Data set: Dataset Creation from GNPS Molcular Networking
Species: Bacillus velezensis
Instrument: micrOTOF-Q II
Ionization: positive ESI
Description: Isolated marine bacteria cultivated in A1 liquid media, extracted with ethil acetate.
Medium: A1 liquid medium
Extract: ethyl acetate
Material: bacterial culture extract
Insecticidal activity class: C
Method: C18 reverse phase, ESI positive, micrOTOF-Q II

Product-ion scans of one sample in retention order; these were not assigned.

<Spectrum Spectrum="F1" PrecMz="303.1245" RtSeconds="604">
<mz>113.030 121.069 136.064 145.077 251.182 259.115 283.126 285.104 286.107 301.120</mz>
<intensity>103 89 88 85 80 110 115 999 330 80</intensity>
</Spectrum>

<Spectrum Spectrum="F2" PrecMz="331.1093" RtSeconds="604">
<mz>99.037 107.079 129.058 130.063 294.241 312.259 314.166 315.133 329.171 331.110</mz>
<intensity>55 72 53 197 65 134 58 61 104 999</intensity>
</Spectrum>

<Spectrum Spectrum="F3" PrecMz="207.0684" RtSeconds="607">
<mz>97.022 103.057 104.050 105.076 107.061 109.028 111.049 122.013 125.021 127.033</mz>
<intensity>52 63 104 122 52 999 62 99 135 50</intensity>
</Spectrum>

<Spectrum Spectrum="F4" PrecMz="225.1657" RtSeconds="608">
<mz>94.062 95.058 109.074 121.074 123.054 137.070 138.073 139.085 165.102 181.135</mz>
<intensity>108 62 574 63 114 999 118 120 84 79</intensity>
</Spectrum>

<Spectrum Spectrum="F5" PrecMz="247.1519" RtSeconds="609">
<mz>91.048 100.072 103.050 104.052 105.066 113.031 117.069 119.070 120.078 121.083</mz>
<intensity>133 62 816 94 108 124 81 48 999 163</intensity>
</Spectrum>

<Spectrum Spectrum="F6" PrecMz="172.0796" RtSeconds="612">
<mz>93.068 100.080 102.045 103.039 112.017 113.047 115.050 128.043 129.054 156.058</mz>
<intensity>178 162 999 482 549 190 344 438 209 178</intensity>
</Spectrum>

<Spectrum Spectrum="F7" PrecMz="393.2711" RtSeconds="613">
<mz>107.074 120.079 123.056 137.044 292.222 302.161 331.280 375.202 391.209 393.270</mz>
<intensity>124 175 112 129 116 105 101 142 194 999</intensity>
</Spectrum>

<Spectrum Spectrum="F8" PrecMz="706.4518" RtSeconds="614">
<mz>98.095 380.325 381.204 404.190 405.157 413.129 434.266 692.314 704.420 706.448</mz>
<intensity>20 16 19 19 15 14 20 15 45 999</intensity>
</Spectrum>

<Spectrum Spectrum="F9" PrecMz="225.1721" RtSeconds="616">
<mz>94.060 95.062 96.071 108.066 109.075 121.071 123.052 137.070 138.071 139.085</mz>
<intensity>217 71 140 62 722 105 105 999 160 64</intensity>
</Spectrum>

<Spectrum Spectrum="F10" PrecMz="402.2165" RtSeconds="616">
<mz>98.091 107.050 125.066 136.062 334.150 335.147 346.146 356.171 400.236 402.211</mz>
<intensity>56 57 59 215 713 66 492 61 61 999</intensity>
</Spectrum>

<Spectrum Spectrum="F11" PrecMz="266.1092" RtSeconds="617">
<mz>92.012 94.040 106.063 107.048 108.042 115.049 119.029 121.047 134.047 152.043</mz>
<intensity>130 283 147 224 999 147 149 861 151 105</intensity>
</Spectrum>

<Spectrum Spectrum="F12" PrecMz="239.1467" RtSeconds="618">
<mz>91.049 94.044 107.066 109.013 110.091 111.051 117.070 125.067 153.064 167.122</mz>
<intensity>389 290 956 308 358 999 351 302 389 345</intensity>
</Spectrum>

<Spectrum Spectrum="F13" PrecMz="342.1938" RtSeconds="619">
<mz>95.051 107.045 109.070 111.059 165.096 263.173 298.154 324.109 326.215 340.189</mz>
<intensity>583 583 999 780 545 727 651 719 560 954</intensity>
</Spectrum>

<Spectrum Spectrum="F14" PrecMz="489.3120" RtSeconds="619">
<mz>118.067 136.056 285.122 297.132 305.121 346.165 362.141 469.266 473.295 487.239</mz>
<intensity>327 426 393 525 327 417 327 331 327 999</intensity>
</Spectrum>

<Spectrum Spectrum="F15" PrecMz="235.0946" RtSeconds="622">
<mz>95.078 97.996 98.045 102.054 107.076 115.054 117.050 120.055 140.047 205.068</mz>
<intensity>340 319 376 376 510 617 354 404 999 347</intensity>
</Spectrum>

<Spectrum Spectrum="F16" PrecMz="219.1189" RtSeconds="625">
<mz>91.047 95.083 106.062 109.118 121.049 122.071 123.130 125.036 135.093 155.067</mz>
<intensity>412 888 349 999 389 468 278 619 396 365</intensity>
</Spectrum>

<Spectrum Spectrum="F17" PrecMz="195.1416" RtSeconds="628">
<mz>94.059 95.081 107.080 110.012 115.051 122.054 126.055 135.117 136.081 175.036</mz>
<intensity>397 485 301 426 330 338 309 301 999 389</intensity>
</Spectrum>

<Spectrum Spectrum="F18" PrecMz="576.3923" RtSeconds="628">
<mz>107.048 110.060 307.092 316.105 333.213 414.217 558.372 559.254 573.283 574.265</mz>
<intensity>279 360 283 239 334 309 367 298 294 999</intensity>
</Spectrum>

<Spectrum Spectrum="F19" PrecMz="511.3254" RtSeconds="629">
<mz>105.070 304.074 309.195 322.160 355.138 426.181 493.240 496.198 508.263 509.218</mz>
<intensity>598 605 568 643 515 530 477 575 545 999</intensity>
</Spectrum>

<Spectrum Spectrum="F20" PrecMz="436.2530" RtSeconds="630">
<mz>97.026 109.026 114.071 127.037 184.134 274.200 275.197 346.179 434.236 434.330</mz>
<intensity>189 90 67 102 121 999 128 478 190 210</intensity>
</Spectrum>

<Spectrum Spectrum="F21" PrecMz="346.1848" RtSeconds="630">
<mz>103.051 110.059 137.046 285.118 300.056 309.177 328.207 329.195 330.184 344.163</mz>
<intensity>296 267 270 228 184 193 205 999 510 225</intensity>
</Spectrum>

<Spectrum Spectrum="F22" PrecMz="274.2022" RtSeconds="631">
<mz>91.046 95.085 97.065 105.063 107.046 111.058 112.069 123.088 256.087 272.104</mz>
<intensity>893 462 298 701 462 999 441 404 542 452</intensity>
</Spectrum>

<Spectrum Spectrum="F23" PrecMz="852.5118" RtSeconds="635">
<mz>279.133 317.101 402.201 432.249 455.195 507.287 571.264 572.204 581.366 852.514</mz>
<intensity>658 999 734 784 784 632 658 759 670 961</intensity>
</Spectrum>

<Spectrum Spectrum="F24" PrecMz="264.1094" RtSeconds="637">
<mz>94.057 99.023 103.051 115.055 130.065 131.064 167.069 214.072 246.094 247.097</mz>
<intensity>127 229 232 349 716 188 140 167 999 283</intensity>
</Spectrum>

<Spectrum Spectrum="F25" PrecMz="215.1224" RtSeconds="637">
<mz>94.059 107.053 115.052 116.059 117.055 121.073 128.062 133.067 142.067 170.115</mz>
<intensity>63 278 999 214 48 208 100 50 115 56</intensity>
</Spectrum>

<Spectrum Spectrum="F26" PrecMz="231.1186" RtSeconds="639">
<mz>110.050 111.022 112.044 113.036 118.058 119.061 130.064 134.076 145.074 148.020</mz>
<intensity>616 963 500 500 624 999 553 508 865 473</intensity>
</Spectrum>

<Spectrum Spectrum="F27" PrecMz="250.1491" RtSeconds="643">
<mz>100.073 107.051 113.978 115.049 119.075 125.081 128.056 130.036 135.089 161.124</mz>
<intensity>215 999 140 298 149 132 132 129 206 149</intensity>
</Spectrum>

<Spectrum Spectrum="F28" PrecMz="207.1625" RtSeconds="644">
<mz>91.049 94.028 105.068 108.046 116.052 119.067 119.996 120.095 121.055 147.083</mz>
<intensity>430 398 999 580 559 462 172 376 408 526</intensity>
</Spectrum>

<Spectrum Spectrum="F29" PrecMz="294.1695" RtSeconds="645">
<mz>100.072 107.048 108.058 112.075 114.089 126.091 250.139</mz>
<intensity>150 999 88 67 41 36 122</intensity>
</Spectrum>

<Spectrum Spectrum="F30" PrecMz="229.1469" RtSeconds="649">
<mz>96.055 98.098 99.076 100.075 106.030 113.076 114.108 116.105 118.073 129.069</mz>
<intensity>98 303 999 119 119 128 110 123 84 105</intensity>
</Spectrum>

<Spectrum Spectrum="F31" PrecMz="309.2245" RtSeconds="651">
<mz>91.045 97.054 98.056 105.066 137.070 159.099 266.124 291.245 306.093 307.153</mz>
<intensity>999 458 491 591 599 799 599 458 850 783</intensity>
</Spectrum>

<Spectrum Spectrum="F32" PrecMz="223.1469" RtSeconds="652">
<mz>89.057 101.089 107.070 109.075 110.050 122.059 133.079 137.070 138.080 151.097</mz>
<intensity>509 292 239 338 124 165 999 371 150 253</intensity>
</Spectrum>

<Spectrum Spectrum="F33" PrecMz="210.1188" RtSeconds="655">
<mz>89.037 95.055 98.053 107.052 108.042 113.035 115.053 121.061 126.070 132.086</mz>
<intensity>67 130 78 90 999 69 285 64 149 67</intensity>
</Spectrum>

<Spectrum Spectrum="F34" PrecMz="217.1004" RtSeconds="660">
<mz>103.049 104.049 105.049 107.045 108.063 109.082 115.048 119.053 141.040 145.075</mz>
<intensity>381 758 433 833 589 381 228 527 236 999</intensity>
</Spectrum>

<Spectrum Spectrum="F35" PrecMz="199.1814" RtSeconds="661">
<mz>91.050 93.061 95.040 95.073 96.044 115.055 116.070 121.063 140.048 141.055</mz>
<intensity>999 313 398 418 274 718 359 685 379 274</intensity>
</Spectrum>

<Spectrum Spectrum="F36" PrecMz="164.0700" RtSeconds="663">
<mz>91.050 103.058 105.072 107.079</mz>
<intensity>458 476 999 187</intensity>
</Spectrum>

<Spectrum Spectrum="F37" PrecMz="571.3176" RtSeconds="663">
<mz>100.071 298.140 331.135 509.273 551.278 552.310 553.270 554.294 569.305 571.318</mz>
<intensity>43 46 53 58 52 58 99 46 134 999</intensity>
</Spectrum>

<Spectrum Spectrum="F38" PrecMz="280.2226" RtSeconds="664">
<mz>104.049 107.082 115.051 130.074 134.054 147.089 263.072 264.116 264.238 278.193</mz>
<intensity>441 432 477 450 450 459 738 999 513 693</intensity>
</Spectrum>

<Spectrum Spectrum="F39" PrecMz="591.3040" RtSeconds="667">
<mz>117.069 129.061 134.062 135.078 266.176 277.174 345.193 412.199 589.288 591.309</mz>
<intensity>281 287 309 612 624 272 319 247 999 955</intensity>
</Spectrum>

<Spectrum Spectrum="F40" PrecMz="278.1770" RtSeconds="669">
<mz>91.048 100.072 105.066 110.057 112.078 114.088 115.052 124.072 128.063 129.067</mz>
<intensity>722 524 360 357 514 999 228 194 228 284</intensity>
</Spectrum>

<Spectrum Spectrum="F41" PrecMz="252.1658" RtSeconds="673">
<mz>91.048 92.060 103.049 107.055 108.083 111.085 121.055 137.020 146.052 149.129</mz>
<intensity>692 341 999 598 367 717 589 359 350 401</intensity>
</Spectrum>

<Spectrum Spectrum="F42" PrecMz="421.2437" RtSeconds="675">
<mz>91.049 105.070 110.027 137.046 267.191 268.187 378.164 385.224 403.225 419.225</mz>
<intensity>206 269 210 642 442 271 163 216 999 290</intensity>
</Spectrum>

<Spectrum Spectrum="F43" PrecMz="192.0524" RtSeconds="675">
<mz>91.053 102.041 103.050 106.065 107.045 120.075 126.047 132.067 142.068 174.027</mz>
<intensity>176 187 357 176 999 399 155 176 155 180</intensity>
</Spectrum>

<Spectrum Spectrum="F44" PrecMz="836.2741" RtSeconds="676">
<mz>328.098 338.233 358.235 402.171 418.235 441.214 539.183 660.236 730.326 819.396</mz>
<intensity>629 629 709 669 639 619 629 999 689 609</intensity>
</Spectrum>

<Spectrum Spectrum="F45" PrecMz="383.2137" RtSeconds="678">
<mz>91.050 98.060 103.048 105.076 116.060 117.068 320.203 364.230 366.255 383.208</mz>
<intensity>550 332 298 341 354 323 332 999 329 688</intensity>
</Spectrum>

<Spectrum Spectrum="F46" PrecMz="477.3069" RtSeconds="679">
<mz>105.068 117.063 299.044 313.070 363.128 412.278 431.201 459.283 461.263 475.225</mz>
<intensity>219 174 177 325 189 200 179 245 198 999</intensity>
</Spectrum>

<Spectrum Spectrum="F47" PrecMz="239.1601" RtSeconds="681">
<mz>95.048 115.054 116.048 117.052 120.051 123.041 154.069 155.069 181.074 182.075</mz>
<intensity>325 790 479 376 418 576 999 613 543 776</intensity>
</Spectrum>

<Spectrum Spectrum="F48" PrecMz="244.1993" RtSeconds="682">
<mz>95.081 97.075 103.050 107.052 112.113 113.097 114.103 115.043 130.121 131.123</mz>
<intensity>328 41 44 75 174 967 100 47 999 60</intensity>
</Spectrum>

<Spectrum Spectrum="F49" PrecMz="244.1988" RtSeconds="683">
<mz>95.082 97.062 98.053 103.047 107.052 112.113 113.095 114.099 130.121 131.123</mz>
<intensity>276 69 50 72 42 161 999 41 867 48</intensity>
</Spectrum>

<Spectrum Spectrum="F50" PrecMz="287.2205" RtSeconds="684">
<mz>95.078 107.058 109.096 111.078 130.061 242.163 268.230 270.147 271.172 285.099</mz>
<intensity>999 593 582 324 412 417 691 406 554 456</intensity>
</Spectrum>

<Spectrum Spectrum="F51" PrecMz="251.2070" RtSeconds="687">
<mz>91.054 95.080 99.029 103.050 106.069 118.058 121.063 122.063 123.076 249.148</mz>
<intensity>418 531 231 999 220 220 412 497 254 220</intensity>
</Spectrum>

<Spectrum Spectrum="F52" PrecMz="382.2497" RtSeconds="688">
<mz>107.078 110.072 318.248 322.182 336.264 364.229 365.230 366.242 380.242 382.252</mz>
<intensity>110 272 79 83 62 999 320 94 61 421</intensity>
</Spectrum>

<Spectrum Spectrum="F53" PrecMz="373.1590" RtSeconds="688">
<mz>98.061 130.062 136.073 300.076 304.135 338.229 355.136 356.154 356.308 371.138</mz>
<intensity>208 999 272 198 187 414 430 195 192 345</intensity>
</Spectrum>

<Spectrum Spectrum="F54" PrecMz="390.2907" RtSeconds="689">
<mz>102.051 108.042 119.080 120.065 130.066 284.140 296.139 336.254 354.255 372.270</mz>
<intensity>473 983 266 240 406 999 616 252 675 212</intensity>
</Spectrum>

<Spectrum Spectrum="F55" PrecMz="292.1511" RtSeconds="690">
<mz>95.084 103.061 105.060 108.058 117.075 161.116 271.123 273.227 290.141 292.148</mz>
<intensity>111 51 50 99 48 45 51 47 53 999</intensity>
</Spectrum>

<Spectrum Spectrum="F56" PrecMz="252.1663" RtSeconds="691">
<mz>91.049 92.047 95.082 102.041 103.053 104.057 105.062 121.062 122.072 138.092</mz>
<intensity>157 44 48 47 525 102 77 999 61 48</intensity>
</Spectrum>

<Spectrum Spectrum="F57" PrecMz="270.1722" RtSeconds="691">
<mz>91.051 93.065 102.040 103.051 104.056 121.063 122.066 138.089</mz>
<intensity>136 58 53 674 87 999 89 87</intensity>
</Spectrum>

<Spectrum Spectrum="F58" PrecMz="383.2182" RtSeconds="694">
<mz>91.048 105.066 110.073 115.050 117.065 328.125 364.237 365.210 381.188 383.219</mz>
<intensity>308 378 306 393 378 222 999 448 310 794</intensity>
</Spectrum>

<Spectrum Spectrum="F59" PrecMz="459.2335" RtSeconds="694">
<mz>96.045 310.219 394.251 395.260 414.337 417.231 440.237 441.238 457.230 459.237</mz>
<intensity>33 33 452 83 59 27 70 40 130 999</intensity>
</Spectrum>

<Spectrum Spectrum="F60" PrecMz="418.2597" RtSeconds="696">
<mz>95.049 115.053 298.151 330.190 331.115 336.257 337.160 374.203 401.205 416.338</mz>
<intensity>118 133 215 126 134 224 109 125 169 999</intensity>
</Spectrum>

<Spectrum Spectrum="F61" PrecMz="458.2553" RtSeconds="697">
<mz>98.059 130.068 297.119 310.232 367.233 394.253 439.211 456.246 456.426 458.250</mz>
<intensity>21 17 19 19 27 247 21 62 18 999</intensity>
</Spectrum>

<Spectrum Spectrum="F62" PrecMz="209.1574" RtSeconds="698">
<mz>107.085 109.095 115.052 118.055 121.093 135.085 140.054 142.060 150.094 168.060</mz>
<intensity>577 482 999 405 775 456 413 388 422 396</intensity>
</Spectrum>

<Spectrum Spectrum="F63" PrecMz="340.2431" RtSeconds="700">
<mz>105.059 106.058 107.084 115.052 121.062 271.081 294.100 297.140 323.183 338.170</mz>
<intensity>599 742 442 599 521 414 613 621 471 999</intensity>
</Spectrum>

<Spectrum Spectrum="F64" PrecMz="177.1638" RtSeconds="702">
<mz>91.048 93.061 95.089 96.083 105.060 107.087 117.096 123.029 132.059 135.115</mz>
<intensity>999 424 327 407 548 451 80 230 380 469</intensity>
</Spectrum>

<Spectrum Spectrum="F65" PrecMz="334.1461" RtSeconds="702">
<mz>103.053 129.056 130.064 131.062 133.047 246.085 296.254 306.114 316.089 332.133</mz>
<intensity>209 119 999 109 51 78 89 104 76 57</intensity>
</Spectrum>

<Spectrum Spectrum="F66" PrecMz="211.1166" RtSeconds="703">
<mz>84.040 91.052 95.078 98.053 105.067 107.082 109.039 110.027 115.054 141.063</mz>
<intensity>135 364 371 481 179 302 687 236 234 999</intensity>
</Spectrum>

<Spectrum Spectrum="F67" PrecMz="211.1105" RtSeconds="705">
<mz>95.082 105.061 108.044 109.037 110.034 115.052 121.098 138.115 141.067 142.065</mz>
<intensity>291 188 314 772 222 342 164 154 999 146</intensity>
</Spectrum>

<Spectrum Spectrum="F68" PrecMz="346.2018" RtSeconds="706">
<mz>94.050 109.110 110.096 129.061 130.065 282.228 301.129 311.216 328.160 344.162</mz>
<intensity>401 545 378 416 575 999 416 651 681 727</intensity>
</Spectrum>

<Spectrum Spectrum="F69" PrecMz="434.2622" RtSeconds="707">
<mz>102.048 336.250 352.237 354.259 370.250 382.243 400.249 416.245 418.243 434.257</mz>
<intensity>102 699 180 444 102 104 999 170 128 126</intensity>
</Spectrum>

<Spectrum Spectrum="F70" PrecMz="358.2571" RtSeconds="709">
<mz>106.055 129.071 270.097 279.110 289.161 322.242 324.251 340.243 342.149 356.162</mz>
<intensity>999 272 234 298 459 255 655 680 234 578</intensity>
</Spectrum>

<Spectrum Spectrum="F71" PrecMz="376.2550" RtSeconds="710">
<mz>95.081 106.049 109.100 308.133 320.143 322.237 323.239 340.245 341.255 374.197</mz>
<intensity>91 999 86 221 171 141 161 806 163 85</intensity>
</Spectrum>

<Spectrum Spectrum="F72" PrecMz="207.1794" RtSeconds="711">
<mz>91.051 95.088 100.079 105.060 107.081 108.043 109.092 122.091 124.076 128.043</mz>
<intensity>884 419 258 775 264 804 999 287 408 368</intensity>
</Spectrum>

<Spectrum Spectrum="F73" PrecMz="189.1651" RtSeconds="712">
<mz>91.049 95.085 102.038 102.866 105.069 106.065 116.071 120.079</mz>
<intensity>999 638 322 72 270 197 270 296</intensity>
</Spectrum>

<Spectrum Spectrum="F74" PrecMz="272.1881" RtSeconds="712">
<mz>91.047 95.008 95.085 96.074 98.056 121.105 122.095 123.077 140.105 158.121</mz>
<intensity>241 237 363 770 258 173 340 999 879 161</intensity>
</Spectrum>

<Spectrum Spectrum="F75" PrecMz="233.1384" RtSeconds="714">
<mz>91.046 103.052 105.061 109.100 111.024 113.038 115.057 132.049 145.096 162.143</mz>
<intensity>267 999 256 199 167 217 213 288 178 185</intensity>
</Spectrum>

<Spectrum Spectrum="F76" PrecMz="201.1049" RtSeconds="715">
<mz>91.047 94.054 103.047 104.046 105.069 107.046 117.046 118.039 119.044 120.051</mz>
<intensity>933 314 318 343 797 818 384 619 999 528</intensity>
</Spectrum>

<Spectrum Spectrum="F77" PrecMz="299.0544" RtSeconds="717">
<mz>91.049 97.064 103.044 107.040 115.058 272.125 282.137 284.113 297.189 299.054</mz>
<intensity>70 54 62 133 62 49 47 43 50 999</intensity>
</Spectrum>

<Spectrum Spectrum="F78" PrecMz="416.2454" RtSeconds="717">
<mz>98.091 307.239 352.248 353.244 371.258 372.255 396.323 397.332 398.308 414.330</mz>
<intensity>80 63 627 140 118 62 308 106 82 999</intensity>
</Spectrum>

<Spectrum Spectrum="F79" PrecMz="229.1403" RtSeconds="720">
<mz>94.060 95.066 101.062 103.053 105.046 107.049 108.064 121.075 122.082 123.091</mz>
<intensity>69 70 31 91 40 999 104 583 957 379</intensity>
</Spectrum>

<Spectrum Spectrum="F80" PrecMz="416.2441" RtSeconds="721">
<mz>98.092 306.245 352.245 353.249 382.305 383.318 414.333</mz>
<intensity>86 35 272 66 35 36 999</intensity>
</Spectrum>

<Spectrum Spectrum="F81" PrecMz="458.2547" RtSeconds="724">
<mz>105.060 299.054 392.238 394.255 395.262 403.250 438.266 440.236 456.237 458.252</mz>
<intensity>27 74 127 367 63 27 32 37 402 999</intensity>
</Spectrum>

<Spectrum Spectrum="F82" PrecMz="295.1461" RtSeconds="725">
<mz>91.049 93.063 103.050 105.071 118.066 120.076 121.081 129.091 130.070 267.144</mz>
<intensity>448 156 934 153 206 999 149 175 182 404</intensity>
</Spectrum>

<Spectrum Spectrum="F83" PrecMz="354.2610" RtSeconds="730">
<mz>100.073 102.047 105.060 107.083 120.058 283.091 293.097 336.255 344.834 352.226</mz>
<intensity>502 419 336 626 999 450 357 316 331 538</intensity>
</Spectrum>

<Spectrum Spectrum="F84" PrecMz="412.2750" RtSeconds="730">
<mz>97.057 98.092 134.042 303.186 350.259 351.275 378.267 394.255 397.489 410.285</mz>
<intensity>93 999 112 86 185 133 98 198 85 195</intensity>
</Spectrum>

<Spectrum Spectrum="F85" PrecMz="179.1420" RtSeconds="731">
<mz>93.068 103.051 105.061 107.079 108.105 109.006 109.072 121.057 132.072 136.091</mz>
<intensity>533 400 488 466 500 477 999 466 588 488</intensity>
</Spectrum>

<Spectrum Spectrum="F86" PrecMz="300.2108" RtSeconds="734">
<mz>91.052 95.082 97.010 105.065 120.069 147.082 232.083 281.126 283.098 284.123</mz>
<intensity>259 507 407 317 344 275 275 280 999 296</intensity>
</Spectrum>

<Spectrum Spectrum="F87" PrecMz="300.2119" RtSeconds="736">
<mz>91.048 95.084 98.051 105.068 107.073 117.067 262.172 283.094 284.096 288.994</mz>
<intensity>269 255 296 421 180 163 177 999 380 200</intensity>
</Spectrum>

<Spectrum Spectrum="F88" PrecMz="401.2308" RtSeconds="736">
<mz>91.052 105.071 135.079 267.146 279.166 288.083 365.212 382.227 383.246 399.285</mz>
<intensity>934 460 429 439 405 714 664 519 999 739</intensity>
</Spectrum>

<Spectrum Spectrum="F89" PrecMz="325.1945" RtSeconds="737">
<mz>91.048 103.054 112.097 119.083 128.055 269.161 270.151 307.077 323.158 325.197</mz>
<intensity>77 72 65 95 57 56 60 58 71 999</intensity>
</Spectrum>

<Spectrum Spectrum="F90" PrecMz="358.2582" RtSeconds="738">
<mz>105.073 106.055 115.053 287.113 290.173 297.106 317.177 340.237 342.137 356.258</mz>
<intensity>936 999 768 704 757 757 831 884 631 736</intensity>
</Spectrum>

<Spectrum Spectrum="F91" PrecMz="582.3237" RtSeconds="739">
<mz>109.097 133.099 325.182 341.228 349.212 367.223 368.232 566.323 579.252 580.303</mz>
<intensity>390 261 408 307 999 656 269 300 279 663</intensity>
</Spectrum>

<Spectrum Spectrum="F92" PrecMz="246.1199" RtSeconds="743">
<mz>102.045 103.052 108.044 118.064 128.049 129.058 130.064 131.065 146.062 174.052</mz>
<intensity>121 873 186 170 251 133 999 166 452 286</intensity>
</Spectrum>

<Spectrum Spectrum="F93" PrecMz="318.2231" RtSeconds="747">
<mz>95.084 102.053 107.080 109.096 120.062 265.214 282.231 283.227 300.214 316.115</mz>
<intensity>156 397 112 145 999 290 459 163 361 201</intensity>
</Spectrum>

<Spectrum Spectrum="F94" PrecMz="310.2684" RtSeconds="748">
<mz>95.046 101.058 108.077 114.087 129.068 131.077 264.109 273.167 294.073 308.127</mz>
<intensity>597 670 597 621 962 743 780 682 658 999</intensity>
</Spectrum>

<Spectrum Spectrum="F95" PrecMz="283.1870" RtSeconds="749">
<mz>91.046 105.073 107.069 108.040 109.026 109.098 121.088 130.063 249.203 267.203</mz>
<intensity>924 714 621 907 999 865 722 865 672 605</intensity>
</Spectrum>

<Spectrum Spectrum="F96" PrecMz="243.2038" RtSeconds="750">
<mz>91.046 93.060 95.079 105.065 107.078 108.056 109.099 119.089 133.101 135.117</mz>
<intensity>288 280 583 409 764 227 999 465 462 269</intensity>
</Spectrum>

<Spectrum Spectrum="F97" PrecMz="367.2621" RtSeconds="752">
<mz>103.053 104.058 124.070 263.076 275.088 330.212 331.212 348.042 352.154 365.209</mz>
<intensity>661 496 526 511 496 608 458 488 578 999</intensity>
</Spectrum>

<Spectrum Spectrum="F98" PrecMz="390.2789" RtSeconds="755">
<mz>102.052 120.064 308.256 336.251 352.249 354.262 355.264 370.255 371.257 372.276</mz>
<intensity>408 802 100 236 170 999 214 130 69 78</intensity>
</Spectrum>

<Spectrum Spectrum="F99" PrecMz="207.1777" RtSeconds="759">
<mz>91.051 95.082 97.059 103.052 105.061 106.067 109.100 110.101 119.084 123.118</mz>
<intensity>999 493 358 555 654 216 460 287 712 265</intensity>
</Spectrum>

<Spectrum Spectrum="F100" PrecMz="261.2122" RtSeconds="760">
<mz>91.050 93.065 95.081 97.094 105.067 107.085 109.098 119.082 123.110 133.102</mz>
<intensity>412 253 739 206 980 493 999 603 290 306</intensity>
</Spectrum>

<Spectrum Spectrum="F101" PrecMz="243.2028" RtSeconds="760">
<mz>91.048 95.078 103.050 105.067 107.083 109.098 111.111 119.084 121.082 123.109</mz>
<intensity>571 999 173 649 407 608 200 290 268 213</intensity>
</Spectrum>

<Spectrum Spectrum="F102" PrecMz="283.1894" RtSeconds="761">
<mz>91.049 103.054 105.065 107.080 108.048 109.080 128.059 265.147 281.168 283.190</mz>
<intensity>272 232 384 210 200 232 184 186 493 999</intensity>
</Spectrum>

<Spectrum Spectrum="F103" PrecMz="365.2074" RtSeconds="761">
<mz>91.048 105.068 110.066 281.103 301.207 302.198 319.209 336.158 347.195 365.204</mz>
<intensity>939 868 339 371 339 339 420 508 884 999</intensity>
</Spectrum>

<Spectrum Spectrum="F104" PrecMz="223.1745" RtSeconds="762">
<mz>91.051 95.079 103.042 105.070 109.112 117.065 119.081 121.072 132.085 133.111</mz>
<intensity>999 931 190 777 319 242 184 503 213 525</intensity>
</Spectrum>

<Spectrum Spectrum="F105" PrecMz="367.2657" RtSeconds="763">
<mz>98.060 105.066 110.047 111.048 117.082 131.082 264.146 347.200 348.209 365.214</mz>
<intensity>904 877 884 782 857 728 632 775 686 999</intensity>
</Spectrum>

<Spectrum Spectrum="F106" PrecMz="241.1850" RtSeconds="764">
<mz>91.046 93.068 95.082 97.070 103.055 105.068 107.084 109.090 121.098 125.093</mz>
<intensity>336 317 999 205 183 647 692 337 332 296</intensity>
</Spectrum>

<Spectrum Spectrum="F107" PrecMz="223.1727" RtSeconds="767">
<mz>91.051 93.068 95.081 96.998 106.021 109.102 114.037 121.104 123.071 141.059</mz>
<intensity>999 767 938 335 353 353 317 341 323 323</intensity>
</Spectrum>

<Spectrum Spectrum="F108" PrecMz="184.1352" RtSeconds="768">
<mz>91.047 102.048 108.045 113.023 115.050 117.060 124.075 129.052 133.052 140.043</mz>
<intensity>262 999 300 187 518 306 244 762 287 225</intensity>
</Spectrum>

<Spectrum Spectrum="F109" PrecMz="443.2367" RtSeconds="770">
<mz>130.066 158.056 354.155 356.170 364.248 374.181 381.242 425.213 426.254 441.231</mz>
<intensity>322 240 229 261 221 206 219 266 332 999</intensity>
</Spectrum>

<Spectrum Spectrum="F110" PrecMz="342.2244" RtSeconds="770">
<mz>98.055 116.058 120.086 136.085 300.203 303.011 308.256 310.276 326.261 340.185</mz>
<intensity>63 63 62 93 98 61 999 96 838 83</intensity>
</Spectrum>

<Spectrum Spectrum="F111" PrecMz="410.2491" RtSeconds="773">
<mz>291.191 309.208 310.202 348.254 349.257 350.257 392.245 394.250 408.251 410.248</mz>
<intensity>39 34 15 117 32 64 43 38 16 999</intensity>
</Spectrum>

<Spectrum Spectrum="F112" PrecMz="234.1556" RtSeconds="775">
<mz>95.080 100.072 101.087 105.064 111.983 115.041 116.056 117.072 128.057 162.084</mz>
<intensity>989 999 350 799 400 350 370 350 390 450</intensity>
</Spectrum>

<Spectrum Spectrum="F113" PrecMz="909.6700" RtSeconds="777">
<mz>398.338 399.341 400.347 401.345</mz>
<intensity>681 999 525 49</intensity>
</Spectrum>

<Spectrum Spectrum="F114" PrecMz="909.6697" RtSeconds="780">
<mz>398.340 399.343 400.347 401.350</mz>
<intensity>637 999 378 60</intensity>
</Spectrum>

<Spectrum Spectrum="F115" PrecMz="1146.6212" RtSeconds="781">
<mz>349.213 367.225 368.223 385.234 386.234 398.340 582.323 583.324 584.331 587.284</mz>
<intensity>136 253 68 142 59 36 999 322 68 134</intensity>
</Spectrum>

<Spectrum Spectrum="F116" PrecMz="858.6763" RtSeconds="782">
<mz>385.226 398.342 399.345 400.340 579.356</mz>
<intensity>43 983 999 119 31</intensity>
</Spectrum>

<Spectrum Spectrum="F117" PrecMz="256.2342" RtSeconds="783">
<mz>91.046 94.065 99.074 105.072 107.055 109.083 121.098 125.092 144.076 150.083</mz>
<intensity>902 298 653 999 451 886 870 427 298 330</intensity>
</Spectrum>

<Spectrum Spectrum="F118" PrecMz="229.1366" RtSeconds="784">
<mz>95.080 107.047 108.061 109.118 115.071 118.061 121.083 127.074 130.059 145.056</mz>
<intensity>583 999 400 366 375 350 583 300 508 391</intensity>
</Spectrum>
